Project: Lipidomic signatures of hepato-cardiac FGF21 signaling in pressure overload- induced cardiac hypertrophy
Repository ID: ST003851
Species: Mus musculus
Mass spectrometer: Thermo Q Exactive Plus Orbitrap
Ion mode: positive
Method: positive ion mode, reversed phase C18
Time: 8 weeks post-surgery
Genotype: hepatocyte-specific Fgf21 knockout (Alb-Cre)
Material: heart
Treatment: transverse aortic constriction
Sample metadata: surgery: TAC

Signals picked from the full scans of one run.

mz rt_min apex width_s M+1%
235.1917 0.22 1.9e6 8 -
229.1548 0.54 1.6e7 6 -
243.1832 0.54 5.5e6 7 -
162.1126 0.57 3.9e6 7 -
346.3105 0.76 8.2e6 8 -
348.3260 0.79 1.5e6 6 -
304.2998 0.82 1.9e7 7 -
568.3410 0.91 5.3e7 6 -
510.2835 0.94 8.7e6 7 23
625.3833 0.94 1.9e6 7 -
398.3269 0.97 8.8e6 6 -
332.3312 1.01 3.5e7 11 25
424.3423 1.04 2.7e7 6 27
546.3564 1.07 3.4e6 8 -
466.2932 1.14 3.6e7 5 23
581.3936 1.14 2.4e6 5 -
496.3399 1.22 2.5e8 7 27
400.3424 1.22 4.3e7 7 -
518.3223 1.22 3.3e6 9 -
184.0736 1.22 2.5e6 6 -
361.3658 1.22 1.7e6 13 -
426.3579 1.29 2.3e7 6 27
522.3561 1.29 1.8e7 11 28
360.3625 1.35 1.5e7 8 26
510.3561 1.45 6.3e6 7 -
235.1917 1.48 1.9e6 15 -
524.3712 1.71 1.4e8 7 28
428.3737 1.71 9.6e6 7 24
546.3537 1.71 2.9e6 5 -
235.1917 1.76 2.0e6 11 -
264.2182 1.92 2.0e6 106 -
235.1918 1.99 2.1e6 15 -
538.3877 2.04 1.8e6 9 -
440.4101 2.08 2.6e7 8 -
466.3296 2.08 2.5e6 8 -
235.1918 2.17 2.0e6 15 -
264.2182 2.36 1.7e6 25 -
552.4032 2.46 1.9e6 8 -
186.1239 2.77 3.9e6 10 -
235.1918 2.77 2.5e6 26 -
264.2183 2.77 2.5e6 75 -
177.1238 2.77 2.2e6 164 -
230.1501 2.77 1.8e6 12 -
235.1918 2.99 2.2e6 12 -
235.1919 3.24 2.3e6 13 -
235.1918 3.40 2.2e6 11 -
338.3418 3.52 1.7e6 8 -
235.1918 3.77 2.5e6 37 -
221.1762 3.87 2.0e6 141 -
264.2182 3.93 2.0e6 37 -
852.5551 4.02 3.3e6 7 -
177.1237 4.15 1.7e6 54 -
828.5551 4.18 1.3e7 9 51
422.3995 4.24 1.0e7 7 -
878.5709 4.43 2.3e7 8 57
786.5082 4.43 1.2e7 8 49
368.4252 4.43 2.8e6 125 -
804.5551 4.46 9.7e6 8 50
778.5393 4.55 1.1e7 7 45
780.5554 4.64 9.1e6 8 47
701.5604 4.67 6.2e6 8 40
854.5708 4.71 1.6e7 10 53
804.5550 4.77 4.1e7 13 49
880.5863 4.77 7.6e6 9 56
754.5392 4.83 1.5e6 9 -
830.5649 4.92 1.3e9 8 48
184.0735 4.92 2.1e7 10 -
770.5141 4.92 1.5e6 8 -
762.5082 4.96 1.7e7 8 48
812.5250 4.96 5.0e6 6 -
625.5199 4.96 2.3e6 8 -
730.5394 5.02 5.0e6 10 43
852.5517 5.02 2.8e6 17 50
264.2182 5.06 2.1e6 85 -
689.5603 5.12 4.6e6 9 44
792.5549 5.14 3.3e7 9 47
623.5041 5.21 1.5e6 8 -
810.5054 5.21 1.5e6 12 54
880.5860 5.21 1.3e6 8 -
937.6286 5.21 1.3e6 10 -
788.5231 5.24 2.6e8 8 51
903.6231 5.24 2.9e6 8 65
647.5041 5.24 2.4e6 8 -
764.5602 5.24 1.9e6 10 -
806.5697 5.27 1.5e8 8 49
780.5556 5.27 2.5e7 10 48
856.5861 5.27 1.8e7 8 58
756.5551 5.27 1.7e7 21 47
738.5079 5.30 2.0e6 6 -
790.5757 5.30 1.6e6 19 51
832.5861 5.37 2.2e7 11 51
818.5706 5.37 1.1e7 13 52
762.5082 5.37 2.1e6 9 -
720.4973 5.40 1.8e6 7 -
575.5042 5.43 8.0e6 9 41
862.6180 5.43 3.1e6 9 55
806.5908 5.43 2.2e6 7 -
764.5443 5.43 1.8e6 9 -
782.5703 5.49 1.4e8 10 48
814.5753 5.49 9.5e6 10 52
